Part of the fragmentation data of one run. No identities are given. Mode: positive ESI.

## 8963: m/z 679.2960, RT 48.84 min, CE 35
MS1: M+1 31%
strong (>30%): 647.4208
medium (5-30%): 522.2251 464.3080 629.3380 490.2462 508.1190 643.3298 611.3343
weak (<5%): 603.3646 401.2468

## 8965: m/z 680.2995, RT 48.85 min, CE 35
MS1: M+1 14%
strong (>30%): 647.3000 648.4023
medium (5-30%): 522.2191 464.3006 629.3207 523.2221 490.3103 508.1050 643.2390
weak (<5%): 603.3047 401.1857 630.3358 465.2819 611.2824

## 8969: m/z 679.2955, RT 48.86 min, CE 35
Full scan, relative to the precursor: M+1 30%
strong (>30%): 647.3145 522.2318
medium (5-30%): 464.2900 629.2609 490.2413 508.1665 643.2813 603.3954 611.4014
weak (<5%): 401.2946

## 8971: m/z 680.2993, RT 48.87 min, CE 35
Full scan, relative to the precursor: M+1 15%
strong (>30%): 647.2927 648.3162
medium (5-30%): 522.2366 464.2718 629.3377 523.2404 490.2839 508.0919 643.2593 630.3374 401.1781
weak (<5%): 465.2900 661.3432 603.2874

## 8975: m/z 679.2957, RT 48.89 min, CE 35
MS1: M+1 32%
strong (>30%): 647.3182
medium (5-30%): 522.3022 464.2886 629.2755 490.2758 643.3067 508.2048
weak (<5%): 611.3309 603.3806 661.4677

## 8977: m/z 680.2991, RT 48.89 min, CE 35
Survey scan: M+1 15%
strong (>30%): 647.3547 648.4235
medium (5-30%): 522.2214 464.3233 629.3055 508.2213 490.2808 523.2811 643.3467
weak (<5%): 611.3105 630.3884 401.2026 465.3289 603.2653

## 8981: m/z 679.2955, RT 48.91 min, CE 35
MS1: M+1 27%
strong (>30%): 647.3174
medium (5-30%): 522.1988 464.2466 629.3902 490.3691 643.3598 508.1611 603.4063
weak (<5%): 401.2498 611.3254 661.2573

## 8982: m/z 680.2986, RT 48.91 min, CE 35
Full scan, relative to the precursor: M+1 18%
strong (>30%): 647.3217 648.3235
medium (5-30%): 522.1999 464.2477 629.2639 490.2292 523.2791 508.0905 643.2350
weak (<5%): 630.4177 611.3384 401.2253 491.3712 465.2614

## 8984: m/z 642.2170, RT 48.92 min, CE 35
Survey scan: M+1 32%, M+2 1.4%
strong (>30%): 598.2107 434.2693
medium (5-30%): 252.1297 478.2542 416.2097
weak (<5%): 234.1086

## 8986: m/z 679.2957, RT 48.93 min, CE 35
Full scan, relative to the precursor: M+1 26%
strong (>30%): 647.3077
medium (5-30%): 522.3190 464.2805 490.3223 629.2477 508.1362 643.3353 603.3079 611.3635
weak (<5%): 401.1464 661.3008

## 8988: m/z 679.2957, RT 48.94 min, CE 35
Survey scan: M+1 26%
strong (>30%): 647.3590 648.4173 522.2047
medium (5-30%): 464.3094 523.2625 490.2363 629.2663 508.0574 643.2977 401.2226 630.2731
weak (<5%): 611.2233 465.3525 603.2917

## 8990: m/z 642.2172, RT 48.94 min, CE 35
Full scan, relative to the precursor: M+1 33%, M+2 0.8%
strong (>30%): 598.2075 434.2375
medium (5-30%): 478.2098 252.1032 416.2512
weak (<5%): 234.1284 204.1527

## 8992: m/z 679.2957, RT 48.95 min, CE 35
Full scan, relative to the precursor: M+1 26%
strong (>30%): 647.3303
medium (5-30%): 522.2349 464.2520 490.2219 629.2293 508.1326 643.3268
weak (<5%): 603.3983 611.4224 401.2158 661.2968

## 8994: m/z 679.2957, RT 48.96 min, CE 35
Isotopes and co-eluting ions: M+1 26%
strong (>30%): 647.3047 648.3279 522.2491
medium (5-30%): 464.3214 629.2514 523.2852 508.1127 490.1968 643.3416
weak (<5%): 465.3600 401.2188 630.2220 661.3110 491.2969

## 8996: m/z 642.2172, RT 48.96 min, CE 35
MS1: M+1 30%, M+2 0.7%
strong (>30%): 598.2187 434.1946
medium (5-30%): 252.1127 478.2928 416.2493
weak (<5%): 234.1120 204.0753

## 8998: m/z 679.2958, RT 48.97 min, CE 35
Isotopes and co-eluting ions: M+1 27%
strong (>30%): 647.3051
medium (5-30%): 522.2651 464.2889 629.2897 490.2184 643.3704 508.2167
weak (<5%): 603.3857 401.2325 661.3431 611.4484

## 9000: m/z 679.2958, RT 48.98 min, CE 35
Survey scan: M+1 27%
strong (>30%): 647.3382 648.3492 522.2125
medium (5-30%): 464.3093 629.3119 490.2543 508.1788 523.3564 643.3346 401.2155
weak (<5%): 630.3867 465.3598 611.3779 661.2705

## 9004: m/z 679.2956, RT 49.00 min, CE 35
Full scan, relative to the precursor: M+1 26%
strong (>30%): 647.3148
medium (5-30%): 522.2341 464.3400 490.2194 629.2682 508.2302 643.2401 611.4620 401.2138
weak (<5%): 603.3214 661.3222

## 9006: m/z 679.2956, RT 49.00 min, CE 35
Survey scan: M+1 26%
strong (>30%): 647.3403 648.3214
medium (5-30%): 522.2076 464.2622 490.3031 523.2913 629.2799 508.1293 643.2913
weak (<5%): 401.2923 465.2881 611.2858 630.3934 603.3063

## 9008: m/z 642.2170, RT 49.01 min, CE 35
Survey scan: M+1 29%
strong (>30%): 598.2425 434.2062
medium (5-30%): 252.1175 478.1795 416.1427
weak (<5%): 234.1709 204.1841 398.3346

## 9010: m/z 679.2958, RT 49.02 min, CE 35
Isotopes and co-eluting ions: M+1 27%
strong (>30%): 647.2852
medium (5-30%): 522.2269 464.3657 629.3672 490.2081 643.3290 508.1309
weak (<5%): 603.3578 401.2957 611.3027 661.2562

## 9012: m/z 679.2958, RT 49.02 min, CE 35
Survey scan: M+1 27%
strong (>30%): 647.3500 648.3321 522.2183
medium (5-30%): 464.3129 629.2988 490.2380 523.2753 643.3388 508.1263 401.2779 630.3282 465.2989
weak (<5%): 491.3435 603.3043

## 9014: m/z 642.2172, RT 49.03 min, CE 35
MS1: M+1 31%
strong (>30%): 598.2820 434.2310
medium (5-30%): 478.2781 252.1578 416.1998
weak (<5%): 234.1646 204.0486

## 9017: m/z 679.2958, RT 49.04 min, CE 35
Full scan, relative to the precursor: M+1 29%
strong (>30%): 647.3118
medium (5-30%): 522.2358 464.2878 629.2818 490.2593 508.2195 643.4149
weak (<5%): 603.3292 611.2878 401.3494

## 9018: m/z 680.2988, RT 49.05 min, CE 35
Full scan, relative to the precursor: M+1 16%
strong (>30%): 647.3010 648.3500 522.1884
medium (5-30%): 464.3134 629.2582 508.1060 490.2663 523.2162 643.2748
weak (<5%): 401.2870 630.3058 603.2970 611.2584 465.2999

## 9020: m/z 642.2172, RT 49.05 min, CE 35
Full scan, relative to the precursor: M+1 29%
strong (>30%): 598.1911 434.1891
medium (5-30%): 252.1986 478.1741 416.1796
weak (<5%): 234.1881 204.1639

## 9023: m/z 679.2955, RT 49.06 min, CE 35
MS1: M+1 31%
strong (>30%): 647.3168
medium (5-30%): 522.2239 464.2818 629.3380 490.3211 508.2283 643.3546
weak (<5%): 611.3704 661.2324 401.2990 603.4450

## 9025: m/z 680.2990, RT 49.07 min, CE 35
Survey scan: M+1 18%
strong (>30%): 647.3329 648.4002 522.2658
medium (5-30%): 464.2998 629.3033 490.2761 508.1129 643.3443 523.2675
weak (<5%): 611.3214 603.2901 630.3966 401.2224 465.3705

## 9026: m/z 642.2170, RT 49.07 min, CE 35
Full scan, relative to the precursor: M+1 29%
strong (>30%): 598.1777 434.1909
medium (5-30%): 252.0789 478.2849 416.2818
weak (<5%): 204.1779 234.0609 460.2400

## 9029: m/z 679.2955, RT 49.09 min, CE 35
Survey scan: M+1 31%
strong (>30%): 647.2814 522.2099
medium (5-30%): 464.2929 629.2321 490.2953 508.0972 643.3268 611.3196
weak (<5%): 401.2504 603.3858

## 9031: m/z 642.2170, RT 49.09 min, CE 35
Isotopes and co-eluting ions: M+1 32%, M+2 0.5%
strong (>30%): 598.2200 434.2059
medium (5-30%): 252.0370 478.2745 416.1536
weak (<5%): 234.1049 204.1042

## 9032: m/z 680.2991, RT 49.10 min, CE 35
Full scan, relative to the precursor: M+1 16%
strong (>30%): 647.3196 648.3022 522.2452
medium (5-30%): 464.2566 629.2932 523.3380 490.2374 508.1858 643.3328 630.3807 401.2493
weak (<5%): 491.3004 611.3464 465.2976

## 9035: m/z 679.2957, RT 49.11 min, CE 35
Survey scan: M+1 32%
strong (>30%): 647.3002 522.2426
medium (5-30%): 464.3133 629.2167 490.3359 508.1320 643.3483
weak (<5%): 611.3331 603.2481 401.2880 661.3084

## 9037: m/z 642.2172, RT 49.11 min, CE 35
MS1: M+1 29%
strong (>30%): 598.2083 434.2179
medium (5-30%): 252.1588 478.1758 416.2619
weak (<5%): 234.1909 204.1087 460.2839 296.1694

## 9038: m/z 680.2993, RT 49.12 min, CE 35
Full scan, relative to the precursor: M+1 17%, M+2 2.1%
strong (>30%): 647.3279 648.3173 522.2154
medium (5-30%): 464.2945 629.3000 490.2328 508.1239 523.3448 643.2800 630.3185 401.2066
weak (<5%): 603.2797 611.2711 465.3394

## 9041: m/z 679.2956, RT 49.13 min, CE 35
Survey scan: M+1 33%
strong (>30%): 647.3093
medium (5-30%): 522.2336 464.2698 629.3217 490.3348 508.2070 643.3405
weak (<5%): 611.3613 401.1589 661.2766 603.2543

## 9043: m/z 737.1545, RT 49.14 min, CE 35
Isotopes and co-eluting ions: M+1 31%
strong (>30%): 271.0475 519.1407
medium (5-30%): 651.1376
weak (<5%): 719.1300 433.1731 489.2320 693.1602

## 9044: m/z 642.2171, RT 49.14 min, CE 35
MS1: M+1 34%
strong (>30%): 598.2122 434.2084
medium (5-30%): 252.1586 478.2985 416.2778
weak (<5%): 234.0682 204.0969

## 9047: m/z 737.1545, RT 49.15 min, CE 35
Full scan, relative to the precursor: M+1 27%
strong (>30%): 271.0910 519.1719
medium (5-30%): 651.1684 433.1796
weak (<5%): 489.2333 719.1518

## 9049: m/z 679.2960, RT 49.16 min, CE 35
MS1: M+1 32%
strong (>30%): 647.3124
medium (5-30%): 522.2059 464.2673 629.3002 490.2618 643.3500 508.1030 401.1696
weak (<5%): 611.4017 603.2563 661.3098

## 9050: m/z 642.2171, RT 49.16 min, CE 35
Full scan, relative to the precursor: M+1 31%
strong (>30%): 598.1976 434.2014
medium (5-30%): 252.1607 478.3103 416.2881
weak (<5%): 234.0516 204.1013 460.1788

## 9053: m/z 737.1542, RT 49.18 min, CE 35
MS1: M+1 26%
strong (>30%): 271.0618 519.1564
medium (5-30%): 651.1428 433.1995 489.2763
weak (<5%): 719.2675

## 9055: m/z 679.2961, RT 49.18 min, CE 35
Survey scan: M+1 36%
strong (>30%): 647.3194
medium (5-30%): 522.2225 464.2861 490.3412 629.3848 508.1867 643.3267 603.3388
weak (<5%): 401.2235 611.3461 661.2861

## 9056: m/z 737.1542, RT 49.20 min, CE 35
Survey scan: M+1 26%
strong (>30%): 271.0851 519.1705
medium (5-30%): 272.0786 651.1779 520.1749 489.1769
weak (<5%): 433.0767 652.2601 719.2338 475.1852

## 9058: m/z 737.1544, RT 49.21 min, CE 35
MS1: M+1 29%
strong (>30%): 271.0984 519.1691
medium (5-30%): 651.1972
weak (<5%): 433.1448 719.2166 489.2578 475.1674

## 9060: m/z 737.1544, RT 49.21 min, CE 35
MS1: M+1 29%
strong (>30%): 271.1017 519.1865
medium (5-30%): 272.0954 520.2079 651.1804 489.1829
weak (<5%): 652.2639 719.1598

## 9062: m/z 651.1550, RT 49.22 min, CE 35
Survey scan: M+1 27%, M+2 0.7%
strong (>30%): 271.0705 519.1857
medium (5-30%): 433.0901
weak (<5%): 565.1918

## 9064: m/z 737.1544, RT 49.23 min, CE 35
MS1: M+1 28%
strong (>30%): 271.0881 519.1708
medium (5-30%): 651.2228
weak (<5%): 433.2220 489.2451 719.2031

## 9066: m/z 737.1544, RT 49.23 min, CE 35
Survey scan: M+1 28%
strong (>30%): 271.1036 519.1583
medium (5-30%): 272.1851 520.2415 651.1908
weak (<5%): 489.2200 652.1639 433.1112 475.2045

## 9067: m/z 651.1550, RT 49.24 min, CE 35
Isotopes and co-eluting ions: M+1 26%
strong (>30%): 271.0702 519.1517
weak (<5%): 475.2150 565.1930 433.1431

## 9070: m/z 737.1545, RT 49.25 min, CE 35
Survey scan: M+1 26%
strong (>30%): 271.0847 519.1721
medium (5-30%): 651.1123 433.1905
weak (<5%): 489.2018 719.1277 475.1193

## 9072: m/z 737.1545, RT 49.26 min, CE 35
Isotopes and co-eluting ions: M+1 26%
strong (>30%): 271.0911 519.1558
medium (5-30%): 272.1091 520.1490 651.1921 489.1743 652.2362
weak (<5%): 433.0730 475.1647 719.1463

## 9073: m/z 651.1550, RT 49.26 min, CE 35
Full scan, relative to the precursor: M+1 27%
strong (>30%): 271.1346 519.1690
weak (<5%): 433.0956 565.1821 475.2040

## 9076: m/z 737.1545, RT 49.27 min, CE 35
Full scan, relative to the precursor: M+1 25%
strong (>30%): 271.0805 519.1790
medium (5-30%): 651.1481 433.1815
weak (<5%): 489.2233 719.2141

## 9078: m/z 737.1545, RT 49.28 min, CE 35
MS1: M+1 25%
strong (>30%): 271.1123 519.1662
medium (5-30%): 272.1779 520.2815 651.2130 489.1864 652.2903
weak (<5%): 433.1408 475.2165 719.1896

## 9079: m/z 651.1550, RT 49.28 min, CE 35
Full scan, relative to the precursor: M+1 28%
strong (>30%): 271.0691 519.1672
medium (5-30%): 565.1721 433.0754
weak (<5%): 475.1541

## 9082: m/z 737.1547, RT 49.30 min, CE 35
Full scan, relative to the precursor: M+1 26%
strong (>30%): 271.0679 519.1782
medium (5-30%): 651.2203 489.1903
weak (<5%): 433.1880 475.2219 719.2371

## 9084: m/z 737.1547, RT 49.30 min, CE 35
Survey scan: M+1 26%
strong (>30%): 271.0674 519.1668
medium (5-30%): 272.0667 520.1914 651.1693 652.2314
weak (<5%): 489.1867 433.0982 719.1589

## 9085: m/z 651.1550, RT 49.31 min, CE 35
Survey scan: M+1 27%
strong (>30%): 271.0840 519.1721
medium (5-30%): 433.1024 565.1972
weak (<5%): 475.2159

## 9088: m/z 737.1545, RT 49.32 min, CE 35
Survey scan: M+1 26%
strong (>30%): 271.0884 519.1520
medium (5-30%): 651.1927 489.2751
weak (<5%): 433.1600 719.3273

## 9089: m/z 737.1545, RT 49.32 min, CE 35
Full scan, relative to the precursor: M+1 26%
strong (>30%): 271.1242 519.1986
medium (5-30%): 272.0584 520.2717 651.1343 652.2131 489.1724
weak (<5%): 433.1580 719.1768 693.3084

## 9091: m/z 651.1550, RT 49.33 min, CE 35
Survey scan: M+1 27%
strong (>30%): 271.0991 519.1476
medium (5-30%): 433.2139 565.2379
weak (<5%): 475.2135

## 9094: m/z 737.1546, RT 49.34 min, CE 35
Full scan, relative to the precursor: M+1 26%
strong (>30%): 271.0644 519.1545
medium (5-30%): 651.1485
weak (<5%): 433.1149 719.1552 489.2328 475.2715

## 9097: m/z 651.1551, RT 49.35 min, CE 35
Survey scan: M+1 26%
strong (>30%): 271.0900 519.2433
medium (5-30%): 565.0549
weak (<5%): 433.1752

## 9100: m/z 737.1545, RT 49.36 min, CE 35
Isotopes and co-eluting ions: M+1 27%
strong (>30%): 271.0811 519.1775
medium (5-30%): 651.2569 489.2390
weak (<5%): 433.1127 719.2083 693.2614

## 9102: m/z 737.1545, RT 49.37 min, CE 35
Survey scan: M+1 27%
strong (>30%): 271.1088 519.1564
medium (5-30%): 520.2230 272.0934 651.1702 489.1716
weak (<5%): 652.2630 433.1498

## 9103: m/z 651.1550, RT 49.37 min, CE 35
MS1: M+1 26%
strong (>30%): 271.0996 519.2343
medium (5-30%): 565.1431
weak (<5%): 475.2423 433.0817

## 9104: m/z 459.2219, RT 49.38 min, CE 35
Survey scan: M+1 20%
strong (>30%): 211.0591 193.1120
medium (5-30%): 175.1347 423.2374 135.1341 441.1704
weak (<5%): 230.9362 133.0918

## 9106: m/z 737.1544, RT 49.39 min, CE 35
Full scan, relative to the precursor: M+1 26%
strong (>30%): 271.1622 519.1703
medium (5-30%): 651.1480 489.1586
weak (<5%): 433.1014 719.1453

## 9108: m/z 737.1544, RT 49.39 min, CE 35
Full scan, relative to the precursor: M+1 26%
strong (>30%): 271.1075 519.1520
medium (5-30%): 520.2629 272.1735 651.2026 489.1682
weak (<5%): 652.2082 433.1773

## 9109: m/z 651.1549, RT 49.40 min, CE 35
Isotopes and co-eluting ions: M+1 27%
strong (>30%): 271.0754 519.1465
medium (5-30%): 565.2009 433.2292
weak (<5%): 475.1693

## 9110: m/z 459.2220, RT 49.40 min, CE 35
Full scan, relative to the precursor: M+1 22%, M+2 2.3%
strong (>30%): 211.0755 193.1302
medium (5-30%): 175.1005 423.2821 135.1147 441.0168
weak (<5%): 133.0876

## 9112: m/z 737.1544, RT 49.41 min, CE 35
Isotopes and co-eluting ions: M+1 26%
strong (>30%): 271.0700 519.1628
medium (5-30%): 651.2183 489.2258
weak (<5%): 433.0582 719.1745

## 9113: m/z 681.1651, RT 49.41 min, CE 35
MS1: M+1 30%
strong (>30%): 301.1265 549.1784
medium (5-30%): 286.1851 595.1740
weak (<5%): 463.1564 648.2875

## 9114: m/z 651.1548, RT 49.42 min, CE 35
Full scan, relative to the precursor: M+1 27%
strong (>30%): 271.0906 519.1899
medium (5-30%): 565.1745 433.1075
weak (<5%): 475.2578

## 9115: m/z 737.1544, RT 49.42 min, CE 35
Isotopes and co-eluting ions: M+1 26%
strong (>30%): 271.1122 519.1831
medium (5-30%): 272.1819 651.1310 520.1984 489.1834
weak (<5%): 652.1407 433.1932

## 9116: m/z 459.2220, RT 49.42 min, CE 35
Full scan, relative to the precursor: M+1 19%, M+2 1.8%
strong (>30%): 211.0515 193.1467
medium (5-30%): 175.0785 423.1569 134.9980 441.1372
weak (<5%): 440.4950 133.0649

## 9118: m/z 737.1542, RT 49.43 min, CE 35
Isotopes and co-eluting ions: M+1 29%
strong (>30%): 271.0887 519.1600
medium (5-30%): 651.1596
weak (<5%): 433.1274 489.2529 719.2514

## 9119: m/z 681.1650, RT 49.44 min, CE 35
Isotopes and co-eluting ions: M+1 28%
strong (>30%): 301.1371 549.1494
medium (5-30%): 286.0736
weak (<5%): 595.1582 463.1589 648.3343

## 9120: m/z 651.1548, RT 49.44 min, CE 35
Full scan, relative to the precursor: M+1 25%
strong (>30%): 271.0748 519.1677
medium (5-30%): 433.2036 565.1935
weak (<5%): 475.2365

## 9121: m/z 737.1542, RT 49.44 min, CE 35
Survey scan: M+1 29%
strong (>30%): 271.0582 519.1744
medium (5-30%): 651.1973 272.1252 520.2003 489.2156
weak (<5%): 433.0838 719.2097

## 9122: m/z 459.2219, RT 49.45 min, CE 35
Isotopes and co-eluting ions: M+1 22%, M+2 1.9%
strong (>30%): 211.1216 193.1086
medium (5-30%): 175.0753 423.0980 441.1071 135.0089
weak (<5%): 133.0681

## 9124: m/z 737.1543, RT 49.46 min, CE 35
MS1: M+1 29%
strong (>30%): 271.0895 519.2686
medium (5-30%): 651.2726
weak (<5%): 489.1503 433.0987

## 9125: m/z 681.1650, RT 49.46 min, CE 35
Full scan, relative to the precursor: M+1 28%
strong (>30%): 301.1284 549.1379
medium (5-30%): 286.1299 595.1586
weak (<5%): 463.1401 505.2029 648.3175

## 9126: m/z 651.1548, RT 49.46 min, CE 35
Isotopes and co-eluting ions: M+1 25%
strong (>30%): 271.0876 519.2012
medium (5-30%): 565.2006
weak (<5%): 433.2220 475.2095

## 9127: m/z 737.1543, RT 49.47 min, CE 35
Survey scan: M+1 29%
strong (>30%): 271.1276 519.1850
medium (5-30%): 651.1960 272.1849 520.1855 489.1896

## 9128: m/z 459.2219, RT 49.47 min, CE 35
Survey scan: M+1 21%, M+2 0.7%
strong (>30%): 211.1367 193.0858
medium (5-30%): 175.1418 423.1095 441.0260 135.1092
weak (<5%): 133.0667 231.0150

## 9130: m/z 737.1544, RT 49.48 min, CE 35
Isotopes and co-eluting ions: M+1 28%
strong (>30%): 271.0797 519.1437
medium (5-30%): 651.2162 489.2883
weak (<5%): 433.1746 605.3092

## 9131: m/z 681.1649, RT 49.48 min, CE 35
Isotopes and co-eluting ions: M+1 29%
strong (>30%): 301.1109 549.1707
medium (5-30%): 286.1910 595.1161
weak (<5%): 648.3275 463.1230 505.2283

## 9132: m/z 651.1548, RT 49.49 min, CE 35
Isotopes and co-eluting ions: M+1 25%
strong (>30%): 271.0816 519.1453
medium (5-30%): 565.1628
weak (<5%): 433.1652

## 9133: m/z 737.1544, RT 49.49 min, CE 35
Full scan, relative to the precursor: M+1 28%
strong (>30%): 271.1368 519.1743
medium (5-30%): 651.1719 272.1145 520.1558 489.1917
weak (<5%): 433.1128 605.1809

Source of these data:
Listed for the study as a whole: Petroselinum crispum, blank sample
Instrument: LTQ-FT (Thermo Fisher Scientific)
This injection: organism: Petroselinum crispum; cultivar: Paramount; tissue: shoot; treatment: cultivation shelf grown, 34S labeled
Dataset: LC-MS analysis of parsley
